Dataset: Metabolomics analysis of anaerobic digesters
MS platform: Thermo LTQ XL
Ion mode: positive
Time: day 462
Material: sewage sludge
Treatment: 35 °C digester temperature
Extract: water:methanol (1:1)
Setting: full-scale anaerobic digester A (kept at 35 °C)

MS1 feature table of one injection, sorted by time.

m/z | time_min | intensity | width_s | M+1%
95.060 | 2.19 | 8.0e3 | 11 | -
168.068 | 2.19 | 7.7e3 | 11 | -
81.987 | 2.21 | 1.0e4 | 8 | -
219.122 | 2.22 | 2.7e4 | 31 | 17
301.205 | 2.22 | 9.7e3 | 20 | -
165.113 | 2.24 | 8.7e3 | 41 | -
136.061 | 2.25 | 4.1e4 | 20 | -
254.159 | 2.25 | 3.6e4 | 43 | -
83.060 | 2.25 | 2.6e4 | 24 | -
261.130 | 2.25 | 2.0e4 | 21 | -
114.091 | 2.25 | 1.6e4 | 17 | -
240.152 | 2.25 | 1.0e4 | 47 | -
59.060 | 2.27 | 3.3e5 | 15 | -
88.063 | 2.27 | 1.3e4 | 9 | -
67.029 | 2.27 | 7.6e3 | 11 | -
74.096 | 2.28 | 4.2e4 | 8 | -
274.281 | 2.28 | 9.3e3 | 14 | -
101.071 | 2.30 | 1.6e4 | 13 | -
259.114 | 2.30 | 1.1e4 | 23 | -
274.267 | 2.33 | 1.1e4 | 19 | -
274.280 | 2.33 | 9.8e3 | 28 | -
283.035 | 2.33 | 9.8e3 | 15 | -
330.336 | 2.33 | 9.0e3 | 34 | -
257.178 | 2.33 | 7.7e3 | 43 | -
276.280 | 2.34 | 1.2e4 | 14 | -
712.066 | 2.36 | 1.1e4 | 37 | -
82.052 | 2.36 | 9.5e3 | 31 | -
285.031 | 2.37 | 8.9e3 | 22 | -
503.376 | 2.39 | 1.4e4 | 17 | -
81.987 | 2.39 | 1.0e4 | 12 | -
136.061 | 2.41 | 7.6e4 | 7 | -
74.096 | 2.41 | 4.2e4 | 29 | -
114.091 | 2.41 | 9.7e3 | 32 | -
101.071 | 2.42 | 1.6e4 | 13 | -
88.063 | 2.42 | 9.0e3 | 16 | -
397.294 | 2.42 | 8.5e3 | 25 | -
252.103 | 2.44 | 1.3e4 | 7 | -
81.044 | 2.44 | 9.4e3 | 19 | -
227.175 | 2.45 | 3.1e4 | 36 | -
305.156 | 2.47 | 1.2e4 | 21 | -
391.284 | 2.47 | 8.2e3 | 53 | -
137.045 | 2.48 | 3.9e5 | 6 | -
287.116 | 2.50 | 2.6e4 | 15 | -
59.060 | 2.51 | 2.2e5 | 10 | 3
101.071 | 2.51 | 2.8e4 | 26 | -
408.368 | 2.51 | 8.6e3 | 14 | -
512.414 | 2.51 | 8.6e3 | 73 | -
136.061 | 2.53 | 2.8e5 | 6 | -
546.398 | 2.53 | 1.5e4 | 43 | 28
214.016 | 2.56 | 1.2e4 | 13 | -
136.061 | 2.59 | 3.9e5 | 4 | -
590.425 | 2.59 | 7.9e3 | 6 | -
287.116 | 2.60 | 3.3e4 | 9 | -
244.190 | 2.60 | 9.7e3 | 21 | -
79.989 | 2.62 | 3.5e5 | 5 | -
60.044 | 2.62 | 2.3e5 | 7 | -
253.106 | 2.62 | 3.7e4 | 27 | -
123.092 | 2.62 | 1.3e4 | 10 | -
244.191 | 2.62 | 9.3e3 | 28 | -
112.895 | 2.62 | 8.6e3 | 42 | -
283.174 | 2.64 | 2.9e4 | 76 | -
252.117 | 2.65 | 2.0e4 | 6 | -
252.098 | 2.65 | 1.5e4 | 7 | -
268.097 | 2.67 | 1.7e4 | 10 | -
60.044 | 2.68 | 2.4e5 | 4 | -
64.015 | 2.68 | 2.3e5 | 8 | -
179.972 | 2.68 | 8.5e3 | 10 | -
300.201 | 2.70 | 6.5e4 | 85 | -
81.987 | 2.70 | 1.4e4 | 17 | -
358.367 | 2.70 | 9.2e3 | 84 | -
233.149 | 2.70 | 8.7e3 | 23 | -
537.214 | 2.71 | 9.6e3 | 8 | -
145.096 | 2.73 | 2.8e4 | 23 | -
60.044 | 2.76 | 2.8e5 | 5 | -
59.060 | 2.76 | 2.1e5 | 5 | -
88.075 | 2.77 | 2.2e5 | 21 | -
252.120 | 2.79 | 1.3e4 | 33 | -
60.044 | 2.80 | 2.8e5 | 4 | 2
79.989 | 2.82 | 4.0e5 | 12 | 1
64.015 | 2.82 | 1.9e5 | 4 | -
105.042 | 2.82 | 8.2e3 | 19 | -
148.096 | 2.84 | 3.8e4 | 32 | -
268.108 | 2.84 | 2.4e4 | 25 | -
252.122 | 2.84 | 9.1e3 | 31 | -
252.104 | 2.85 | 2.9e4 | 7 | -
252.115 | 2.85 | 2.8e4 | 25 | -
96.921 | 2.85 | 1.4e4 | 4 | -
270.107 | 2.85 | 1.0e4 | 49 | -
80.947 | 2.85 | 7.8e3 | 19 | -
64.015 | 2.87 | 2.9e5 | 7 | -
268.118 | 2.87 | 8.9e3 | 33 | -
287.116 | 2.90 | 4.2e4 | 15 | -
269.100 | 2.90 | 2.6e4 | 26 | -
145.097 | 2.94 | 1.4e4 | 3 | -
123.092 | 2.94 | 1.1e4 | 16 | -
60.044 | 2.96 | 3.0e5 | 8 | -
59.060 | 2.97 | 2.1e5 | 7 | -
287.116 | 2.97 | 4.6e4 | 19 | -
118.086 | 2.97 | 1.7e4 | 7 | -
286.118 | 2.97 | 1.1e4 | 6 | -
162.946 | 2.97 | 1.1e4 | 33 | -
60.044 | 2.99 | 2.4e5 | 6 | -
252.102 | 2.99 | 1.9e4 | 5 | -
96.921 | 3.00 | 8.6e3 | 10 | -
388.253 | 3.00 | 8.2e3 | 6 | -
81.987 | 3.02 | 2.3e4 | 61 | -
273.084 | 3.02 | 1.3e4 | 28 | -
64.015 | 3.04 | 2.8e5 | 5 | -
301.204 | 3.04 | 9.5e3 | 58 | -
69.044 | 3.07 | 1.5e5 | 17 | -
137.064 | 3.07 | 1.8e4 | 31 | -
404.142 | 3.07 | 8.6e3 | 15 | -
144.982 | 3.08 | 7.2e4 | 43 | -
268.098 | 3.08 | 2.5e4 | 32 | -
142.016 | 3.10 | 5.1e4 | 111 | -
268.110 | 3.11 | 3.0e4 | 27 | -
175.001 | 3.11 | 2.3e4 | 38 | -
177.043 | 3.11 | 1.2e4 | 5 | -
274.281 | 3.11 | 9.3e3 | 27 | -
270.111 | 3.11 | 8.8e3 | 10 | -
286.107 | 3.11 | 7.6e3 | 8 | -
64.015 | 3.13 | 2.7e5 | 7 | 2
713.067 | 3.13 | 1.5e4 | 33 | -
69.044 | 3.14 | 1.5e5 | 3 | -
157.993 | 3.14 | 1.0e4 | 25 | -
105.042 | 3.14 | 9.9e3 | 13 | -
152.959 | 3.14 | 8.8e3 | 7 | -
60.044 | 3.16 | 3.0e5 | 11 | -
88.075 | 3.16 | 2.6e5 | 11 | -
59.060 | 3.16 | 1.9e5 | 8 | -
268.110 | 3.16 | 2.5e4 | 13 | -
252.115 | 3.16 | 1.1e4 | 9 | -
269.101 | 3.17 | 2.5e4 | 19 | -
96.921 | 3.17 | 7.7e3 | 13 | -
111.066 | 3.19 | 2.2e4 | 26 | -
59.060 | 3.21 | 1.9e5 | 5 | -
268.114 | 3.21 | 8.0e3 | 5 | -
138.042 | 3.24 | 2.5e4 | 38 | -
59.060 | 3.25 | 1.7e5 | 4 | -
224.114 | 3.25 | 1.1e4 | 36 | -
553.209 | 3.25 | 9.0e3 | 44 | -
199.180 | 3.27 | 1.0e4 | 58 | -
217.154 | 3.28 | 9.2e3 | 20 | -
64.015 | 3.30 | 2.7e5 | 6 | -
105.042 | 3.30 | 8.2e3 | 10 | -
60.044 | 3.31 | 3.1e5 | 12 | -
69.044 | 3.31 | 2.0e5 | 13 | -
272.100 | 3.31 | 2.3e4 | 44 | -
179.972 | 3.31 | 1.3e4 | 7 | -
59.060 | 3.33 | 1.9e5 | 7 | -
137.038 | 3.34 | 8.8e3 | 13 | -
64.015 | 3.38 | 1.9e5 | 4 | -
137.043 | 3.41 | 3.1e4 | 9 | -
69.044 | 3.44 | 2.2e5 | 14 | -
59.060 | 3.44 | 1.9e5 | 7 | -
287.116 | 3.44 | 4.1e4 | 16 | -
88.075 | 3.45 | 2.8e5 | 11 | -
64.015 | 3.47 | 2.6e5 | 7 | -
291.048 | 3.50 | 3.7e4 | 52 | -
286.119 | 3.50 | 1.4e4 | 13 | -
311.146 | 3.50 | 8.7e3 | 55 | -
140.081 | 3.50 | 7.6e3 | 29 | -
203.139 | 3.52 | 1.2e4 | 18 | -
163.017 | 3.53 | 2.0e4 | 39 | -
114.091 | 3.55 | 1.3e4 | 65 | -
711.071 | 3.55 | 9.1e3 | 18 | -
269.101 | 3.56 | 1.0e4 | 14 | -
340.161 | 3.56 | 8.3e3 | 23 | -
388.147 | 3.58 | 1.5e4 | 30 | -
268.109 | 3.58 | 1.1e4 | 15 | -
274.266 | 3.58 | 9.7e3 | 43 | -
274.279 | 3.58 | 8.5e3 | 30 | -
253.093 | 3.59 | 1.2e5 | 47 | 9
137.058 | 3.59 | 7.7e3 | 7 | -
64.015 | 3.62 | 2.4e5 | 11 | 2
345.231 | 3.62 | 1.0e4 | 51 | -
59.060 | 3.67 | 1.8e5 | 8 | -
74.096 | 3.69 | 4.5e4 | 56 | -
105.042 | 3.69 | 9.1e3 | 26 | -
287.116 | 3.70 | 4.3e4 | 16 | 18
60.044 | 3.72 | 2.9e5 | 8 | -
69.044 | 3.72 | 2.0e5 | 8 | 2
179.972 | 3.73 | 1.3e4 | 9 | -
356.041 | 3.73 | 8.9e3 | 35 | -
137.043 | 3.76 | 2.7e4 | 9 | -
88.075 | 3.80 | 2.6e5 | 4 | -
143.081 | 3.80 | 7.7e3 | 11 | -
274.266 | 3.83 | 8.7e3 | 12 | -
88.075 | 3.84 | 2.7e5 | 5 | -
99.055 | 3.84 | 8.3e3 | 20 | -
60.044 | 3.86 | 3.3e5 | 12 | -
225.054 | 3.86 | 6.2e4 | 122 | -
64.015 | 3.87 | 2.7e5 | 12 | -
59.060 | 3.90 | 1.8e5 | 19 | -
377.145 | 3.90 | 3.1e4 | 51 | 22
118.086 | 3.90 | 1.4e4 | 63 | -
141.032 | 3.90 | 8.8e3 | 37 | -
111.066 | 3.92 | 3.4e4 | 47 | -
69.044 | 3.94 | 1.6e5 | 5 | -
365.157 | 3.94 | 1.0e4 | 11 | -
88.075 | 3.95 | 2.9e5 | 7 | -
268.098 | 3.95 | 1.2e4 | 11 | -
327.201 | 3.97 | 8.3e3 | 51 | -
137.050 | 3.98 | 8.6e3 | 33 | -
274.267 | 4.00 | 8.6e3 | 12 | -
207.043 | 4.00 | 7.8e3 | 55 | -
344.227 | 4.01 | 5.1e4 | 58 | -
558.435 | 4.01 | 1.4e4 | 26 | -
60.044 | 4.03 | 2.7e5 | 6 | -
286.119 | 4.03 | 1.2e4 | 7 | -
164.037 | 4.03 | 1.0e4 | 11 | -
81.044 | 4.03 | 8.9e3 | 22 | -
177.032 | 4.04 | 3.0e4 | 41 | -
118.086 | 4.06 | 1.2e4 | 11 | -
64.015 | 4.09 | 2.3e5 | 4 | -
69.044 | 4.09 | 1.7e5 | 4 | -
137.065 | 4.09 | 1.2e4 | 13 | -
59.060 | 4.11 | 1.7e5 | 5 | -
114.091 | 4.11 | 1.4e4 | 29 | -
162.946 | 4.12 | 1.5e4 | 20 | -
60.044 | 4.15 | 3.3e5 | 7 | -
64.015 | 4.17 | 3.6e5 | 4 | -
88.075 | 4.17 | 3.1e5 | 10 | -
69.044 | 4.17 | 2.0e5 | 17 | -
269.088 | 4.22 | 4.1e5 | 68 | 7
60.044 | 4.22 | 2.8e5 | 6 | -
59.060 | 4.22 | 1.8e5 | 7 | -
268.097 | 4.22 | 1.3e4 | 9 | -
88.075 | 4.23 | 2.8e5 | 5 | -
213.054 | 4.26 | 1.2e4 | 52 | -
244.190 | 4.33 | 6.6e4 | 7 | 14
226.180 | 4.33 | 2.0e4 | 11 | -
59.060 | 4.34 | 2.0e5 | 12 | -
283.026 | 4.34 | 9.1e3 | 35 | -
199.038 | 4.34 | 9.0e3 | 21 | -
137.043 | 4.36 | 1.4e4 | 10 | -
64.015 | 4.37 | 2.8e5 | 18 | -
284.098 | 4.37 | 1.3e4 | 62 | -
64.015 | 4.40 | 2.8e5 | 4 | -
230.175 | 4.40 | 9.6e3 | 11 | -
302.305 | 4.42 | 2.9e4 | 97 | -
179.972 | 4.42 | 1.5e4 | 29 | -
152.959 | 4.42 | 7.8e3 | 9 | -
88.075 | 4.43 | 3.2e5 | 23 | -
286.119 | 4.43 | 1.5e4 | 16 | -
60.044 | 4.45 | 3.3e5 | 15 | -
139.050 | 4.45 | 5.3e4 | 22 | -
276.280 | 4.45 | 1.0e4 | 12 | -
88.075 | 4.47 | 3.1e5 | 7 | -
59.060 | 4.47 | 1.8e5 | 4 | -
394.353 | 4.47 | 1.0e4 | 7 | -
159.043 | 4.48 | 9.8e4 | 98 | -
187.144 | 4.48 | 9.8e3 | 35 | -
300.052 | 4.50 | 1.1e4 | 58 | -
60.044 | 4.51 | 3.5e5 | 3 | -
59.060 | 4.51 | 2.1e5 | 17 | -
242.080 | 4.51 | 3.6e4 | 108 | -
99.055 | 4.54 | 1.1e4 | 15 | -
112.050 | 4.56 | 8.5e3 | 15 | -
105.042 | 4.62 | 9.3e3 | 15 | -
60.044 | 4.65 | 3.4e5 | 5 | -
242.113 | 4.73 | 3.4e4 | 45 | -
60.044 | 4.75 | 3.8e5 | 7 | -
88.075 | 4.75 | 3.3e5 | 4 | -
59.060 | 4.75 | 2.4e5 | 6 | -
69.044 | 4.76 | 2.3e5 | 7 | -
142.016 | 4.76 | 4.6e4 | 48 | -
126.066 | 4.76 | 4.0e4 | 45 | -
168.933 | 4.76 | 7.9e3 | 14 | -
60.044 | 4.78 | 3.5e5 | 7 | -
88.075 | 4.78 | 3.3e5 | 9 | -
59.060 | 4.78 | 2.5e5 | 6 | -
286.108 | 4.78 | 8.7e3 | 7 | -
307.043 | 4.81 | 4.2e4 | 67 | -
60.044 | 4.82 | 3.5e5 | 3 | -
164.110 | 4.82 | 1.7e5 | 45 | -
81.987 | 4.82 | 3.8e4 | 51 | -
89.079 | 4.82 | 9.1e3 | 6 | -
394.352 | 4.82 | 9.0e3 | 106 | -
82.052 | 4.82 | 8.5e3 | 6 | -
274.266 | 4.84 | 1.4e4 | 18 | -
141.065 | 4.84 | 9.1e3 | 27 | -
60.044 | 4.85 | 3.2e5 | 4 | -
69.044 | 4.85 | 1.9e5 | 10 | -
118.086 | 4.85 | 2.1e4 | 4 | -
137.048 | 4.85 | 8.5e3 | 19 | -
114.091 | 4.87 | 1.6e4 | 9 | -
251.077 | 4.87 | 1.5e4 | 50 | -
372.036 | 4.87 | 1.2e4 | 33 | -
181.028 | 4.87 | 1.2e4 | 6 | -
259.107 | 4.87 | 1.1e4 | 30 | -
286.107 | 4.87 | 1.1e4 | 19 | -
286.106 | 4.87 | 9.8e3 | 48 | -
291.069 | 4.87 | 7.9e3 | 53 | -
112.895 | 4.92 | 1.3e4 | 21 | -
164.110 | 4.93 | 1.9e5 | 6 | -
105.042 | 4.98 | 1.4e4 | 6 | -
286.108 | 4.98 | 1.0e4 | 6 | -
468.388 | 4.98 | 8.5e3 | 25 | -
60.044 | 4.99 | 3.2e5 | 13 | -
389.257 | 4.99 | 8.8e3 | 22 | -
207.043 | 4.99 | 8.0e3 | 27 | -
59.060 | 5.01 | 2.7e5 | 10 | -
144.982 | 5.02 | 1.4e5 | 43 | 3
370.295 | 5.02 | 3.5e4 | 95 | -
570.456 | 5.02 | 9.5e3 | 20 | -
284.222 | 5.02 | 8.8e3 | 21 | -
88.075 | 5.04 | 3.0e5 | 4 | -
268.097 | 5.04 | 1.8e4 | 6 | -
118.086 | 5.04 | 1.7e4 | 6 | -
263.009 | 5.04 | 1.7e4 | 16 | -
380.191 | 5.04 | 1.2e4 | 14 | -
173.128 | 5.04 | 9.7e3 | 30 | -
391.284 | 5.05 | 8.5e3 | 64 | -
325.072 | 5.05 | 8.2e3 | 43 | -
161.092 | 5.07 | 1.8e4 | 24 | -
165.113 | 5.07 | 9.3e3 | 35 | -
388.254 | 5.08 | 3.9e4 | 71 | -
274.267 | 5.08 | 3.4e4 | 15 | 26
294.154 | 5.10 | 8.4e3 | 14 | -
59.060 | 5.12 | 2.9e5 | 12 | -
266.088 | 5.12 | 8.8e3 | 61 | -
279.159 | 5.12 | 8.7e3 | 46 | -
289.113 | 5.12 | 8.6e3 | 17 | -
60.044 | 5.13 | 3.5e5 | 6 | 2
69.044 | 5.15 | 2.2e5 | 10 | 3
409.182 | 5.15 | 8.9e3 | 19 | -
272.258 | 5.16 | 1.0e4 | 11 | -
64.015 | 5.18 | 3.6e5 | 5 | -
81.044 | 5.18 | 8.4e3 | 42 | -
288.117 | 5.19 | 1.1e4 | 14 | -
350.326 | 5.19 | 1.0e4 | 18 | -
137.046 | 5.21 | 3.1e5 | 8 | -
274.283 | 5.21 | 2.1e4 | 6 | -
274.252 | 5.22 | 1.5e4 | 9 | -
152.959 | 5.24 | 1.1e4 | 8 | -
414.321 | 5.25 | 3.6e4 | 232 | -
60.044 | 5.27 | 3.2e5 | 8 | -
274.266 | 5.27 | 3.9e4 | 22 | -
114.091 | 5.27 | 1.3e4 | 37 | -
175.107 | 5.28 | 1.4e4 | 24 | -
60.044 | 5.30 | 3.7e5 | 9 | -
69.044 | 5.30 | 2.2e5 | 16 | -
83.060 | 5.30 | 2.9e4 | 61 | -
112.895 | 5.30 | 1.2e4 | 17 | -
415.324 | 5.30 | 1.1e4 | 20 | -
166.974 | 5.30 | 1.1e4 | 9 | -
275.282 | 5.30 | 9.3e3 | 18 | -
168.069 | 5.30 | 7.6e3 | 11 | -
59.060 | 5.31 | 3.0e5 | 5 | -
164.110 | 5.31 | 2.5e5 | 15 | -
129.065 | 5.31 | 1.1e4 | 75 | -
101.071 | 5.33 | 5.4e4 | 86 | -
269.080 | 5.33 | 4.9e4 | 68 | -
103.955 | 5.33 | 1.1e4 | 31 | -
228.195 | 5.33 | 8.9e3 | 19 | -
210.079 | 5.33 | 8.5e3 | 30 | -
370.331 | 5.34 | 1.0e4 | 18 | -
165.113 | 5.36 | 1.3e4 | 25 | -
274.262 | 5.37 | 3.0e4 | 11 | -
166.072 | 5.37 | 1.1e4 | 31 | -
111.066 | 5.39 | 1.9e4 | 12 | -
372.347 | 5.39 | 1.9e4 | 75 | -
152.959 | 5.39 | 1.4e4 | 10 | -
275.269 | 5.41 | 1.3e4 | 9 | -
131.081 | 5.41 | 9.3e3 | 25 | -
274.208 | 5.41 | 7.7e3 | 11 | -
59.060 | 5.42 | 3.6e5 | 11 | -
397.294 | 5.42 | 9.1e3 | 13 | -
274.286 | 5.44 | 3.2e4 | 14 | -
258.242 | 5.44 | 1.4e4 | 23 | -
274.279 | 5.45 | 7.6e4 | 29 | 17
162.946 | 5.45 | 1.5e4 | 24 | -
482.407 | 5.45 | 8.3e3 | 10 | -
274.142 | 5.47 | 1.5e4 | 33 | -
143.081 | 5.47 | 1.3e4 | 19 | -
559.380 | 5.47 | 1.0e4 | 33 | -
96.921 | 5.47 | 9.7e3 | 10 | -
364.091 | 5.47 | 8.3e3 | 18 | -
274.267 | 5.48 | 7.0e4 | 12 | 29
163.017 | 5.48 | 1.8e4 | 81 | -
300.965 | 5.48 | 9.2e3 | 26 | -
145.097 | 5.48 | 9.2e3 | 17 | -
424.362 | 5.48 | 7.6e3 | 30 | -
59.060 | 5.50 | 3.4e5 | 9 | 2
60.044 | 5.50 | 3.0e5 | 4 | -
274.295 | 5.50 | 1.6e4 | 15 | -
274.250 | 5.50 | 1.2e4 | 21 | -
371.298 | 5.50 | 9.6e3 | 39 | -
166.097 | 5.50 | 8.5e3 | 22 | -
113.045 | 5.50 | 7.6e3 | 49 | -
112.050 | 5.51 | 3.6e5 | 5 | -
288.110 | 5.51 | 6.3e4 | 75 | -
177.032 | 5.51 | 5.2e4 | 66 | -
83.060 | 5.51 | 3.9e4 | 11 | -
526.430 | 5.51 | 1.0e4 | 36 | -
515.243 | 5.53 | 3.3e4 | 12 | 43
268.098 | 5.53 | 1.7e4 | 7 | -
207.159 | 5.53 | 1.1e4 | 50 | -
165.113 | 5.54 | 1.5e4 | 7 | -
